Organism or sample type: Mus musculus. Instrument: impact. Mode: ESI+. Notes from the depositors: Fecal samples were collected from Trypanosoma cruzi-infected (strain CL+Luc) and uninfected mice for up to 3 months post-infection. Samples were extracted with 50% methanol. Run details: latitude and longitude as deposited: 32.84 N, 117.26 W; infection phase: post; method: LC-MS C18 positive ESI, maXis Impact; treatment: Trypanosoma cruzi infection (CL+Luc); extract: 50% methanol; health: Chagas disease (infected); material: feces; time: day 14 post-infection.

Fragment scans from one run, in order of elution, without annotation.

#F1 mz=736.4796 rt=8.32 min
strong (>30%): 736.4787
medium (5-30%): 186.1277 117.0956
weak (<5%): 695.4202 637.3774 579.3405 521.2985 447.2949 405.2074 389.2495 233.1749 175.1370 157.1252 99.0854

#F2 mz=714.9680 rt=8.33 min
strong (>30%): 714.9677
medium (5-30%): 175.1369
weak (<5%): 709.4294 685.4628 651.4017 593.3468 419.2225 389.2566 361.1836 331.2003 186.1291 157.1080 117.0960 87.0493

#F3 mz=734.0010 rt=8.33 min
strong (>30%): 730.9770 730.4823 579.3372 463.2513 447.2970 233.1764 186.1281 175.1382 117.0952 115.0804
medium (5-30%): 637.3739 405.2179 347.1633 81.0350

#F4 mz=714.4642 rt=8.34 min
strong (>30%): 714.4668
medium (5-30%): 117.0946
weak (<5%): 652.3978 651.3977 593.3320 535.3098 447.2937 419.2270 389.2560 186.1275 175.1360 157.1096 115.0780 87.0477

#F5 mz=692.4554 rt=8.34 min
strong (>30%): 692.4542
weak (<5%): 665.4167 663.4511 447.2892 433.2432 390.2625 375.2046 233.1776 186.1236 175.1348 161.0845 133.0889 117.0942 99.0845

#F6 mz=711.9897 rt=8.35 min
strong (>30%): 709.4437 651.3876 593.3555 505.3365 477.2712 419.2256 389.2534 255.1589 233.1771 175.1377 157.1268 117.0945 103.0422 99.0847

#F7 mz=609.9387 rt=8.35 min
strong (>30%): 606.7220 505.3337 447.2964 389.2533 331.2111 175.1369
medium (5-30%): 607.0467 233.1784 117.0938

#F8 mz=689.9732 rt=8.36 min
strong (>30%): 549.3242 447.2912 433.2476 389.2500 233.1768 157.1237 117.0936
medium (5-30%): 607.3557 491.2761 175.1356 108.0899 103.0436

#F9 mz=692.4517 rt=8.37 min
strong (>30%): 692.4515
weak (<5%): 689.4359 607.3660 549.3193 491.2807 433.2400 389.2530 375.2014 331.2073 175.1349 157.1058 117.0949 103.0437 87.0463

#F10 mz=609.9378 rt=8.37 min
strong (>30%): 607.0542 606.3801 563.3796 505.3351 447.2922 389.2507 313.2007 233.1799 175.1355 117.0948 115.0785 81.0349

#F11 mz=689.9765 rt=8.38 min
strong (>30%): 686.4716 665.4023 663.4367 607.3727 549.3324 433.2430 389.2516 313.2049 197.1158 175.1357 157.1051 117.0961 103.0422 87.0478

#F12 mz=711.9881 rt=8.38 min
strong (>30%): 710.1268 709.4636 709.1243 708.9819 708.7966 708.4805 707.9810 487.3235 447.2924 419.2226 233.1807 175.1351 117.0959 99.0831
